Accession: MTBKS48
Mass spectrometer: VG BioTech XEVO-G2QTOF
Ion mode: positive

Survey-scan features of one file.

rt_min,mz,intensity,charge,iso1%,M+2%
3.26,129.066,7.0e2,-,-,-
3.27,189.094,4.7e2,-,-,-
3.27,146.061,4.1e2,-,-,-
3.27,579.176,4.3e2,-,-,-
3.28,440.158,4.5e2,-,-,-
3.28,369.119,8.7e2,1,20,-
3.28,206.065,5.6e2,2,28,-
3.28,208.070,5.7e2,-,-,-
3.28,516.180,4.6e2,-,-,-
3.28,887.282,4.3e2,1,47,-
3.28,147.045,4.0e2,-,-,-
3.29,516.188,5.7e2,-,-,-
3.29,354.136,3.8e2,-,-,-
3.29,287.056,8.6e2,-,-,-
3.29,887.294,5.0e2,1,41,-
3.29,435.121,6.4e2,-,-,-
3.29,128.954,4.9e2,-,-,-
3.29,435.115,4.9e2,-,-,-
3.30,743.248,6.2e2,-,-,-
3.30,411.116,7.3e2,-,-,-
3.30,206.066,4.0e2,-,-,-
3.30,423.130,5.9e2,-,-,-
3.30,128.106,4.0e2,-,-,-
3.30,374.125,5.3e2,-,-,-
3.30,128.109,4.3e2,-,-,-
3.31,174.113,5.4e2,-,-,-
3.31,128.953,4.0e2,-,-,-
3.32,648.083,3.7e2,-,-,-
3.32,369.116,7.9e2,1,24,-
3.32,385.054,5.8e2,-,-,-
3.32,597.175,3.5e2,-,-,-
3.33,110.021,4.5e2,-,-,-
3.33,517.080,3.6e2,-,-,-
3.33,517.092,7.0e2,-,-,-
3.33,111.020,4.5e2,-,-,-
3.33,445.131,3.7e2,-,-,-
3.33,154.991,3.9e2,-,-,-
3.34,130.967,5.6e2,-,-,-
3.34,517.107,5.6e2,-,-,-
3.34,161.058,4.5e2,-,-,-
3.35,176.039,3.5e2,-,-,-
3.35,742.221,3.4e2,-,-,-
3.35,440.054,4.8e2,-,-,-
3.35,405.168,4.0e2,-,-,-
3.35,209.074,6.4e2,-,-,-
3.36,182.985,7.4e2,-,-,-
3.36,155.974,4.5e2,-,-,-
3.36,665.120,7.8e2,-,-,-
3.36,325.119,3.7e2,-,-,-
3.36,827.174,4.2e2,-,-,-
3.36,664.109,9.5e2,-,-,-
3.36,119.049,6.2e2,-,-,-
3.36,145.050,3.4e2,-,-,-
3.37,414.087,4.7e2,-,-,-
3.37,236.131,5.8e2,-,-,-
3.37,177.053,5.1e2,-,-,-
3.37,404.156,5.0e2,-,-,-
3.37,127.039,3.6e2,-,-,-
3.37,325.113,8.0e2,-,-,-
3.37,607.654,4.6e2,2,80,-
3.37,161.061,4.5e2,-,-,-
3.37,193.051,3.5e2,-,-,-
3.37,387.127,8.6e2,-,-,-
3.37,449.107,6.6e2,-,-,-
3.37,131.049,3.8e2,-,-,-
3.37,487.053,3.4e2,-,-,-
3.37,665.113,8.6e2,-,-,-
3.37,595.170,6.7e2,-,-,-
3.37,141.958,4.5e2,-,-,-
3.37,415.097,4.4e2,-,-,-
3.37,827.159,3.5e2,1,67,-
3.38,192.043,5.8e2,-,-,-
3.38,415.088,5.3e2,1,34,-
3.38,664.125,5.0e2,-,-,-
3.38,331.118,4.6e2,-,-,-
3.38,209.045,4.5e2,-,-,-
3.38,607.155,8.8e2,-,-,-
3.38,664.102,6.2e2,-,-,-
3.38,325.107,4.9e2,-,-,-
3.38,409.113,8.2e2,1,20,-
3.38,449.111,7.7e2,-,-,-
3.38,607.147,3.8e2,-,-,-
3.38,236.135,3.8e2,-,-,-
3.39,438.138,7.0e2,1,30,-
3.39,209.048,3.5e2,-,-,-
3.39,378.119,5.1e2,-,-,-
3.39,369.128,3.7e2,-,-,-
3.39,538.191,9.2e2,1,30,-
3.39,426.085,4.2e2,-,-,-
3.39,664.116,5.9e2,-,-,-
3.40,147.046,7.1e2,-,-,-
3.40,442.049,3.5e2,-,-,-
3.40,449.105,7.1e2,-,-,-
3.40,595.160,5.9e2,-,-,-
3.40,409.121,3.9e2,-,-,-
3.40,308.111,5.9e2,-,-,-
3.41,182.988,5.6e2,-,-,-
3.42,186.956,9.1e2,-,-,-
3.42,538.202,6.4e2,-,-,-
3.42,111.020,3.4e2,-,-,-
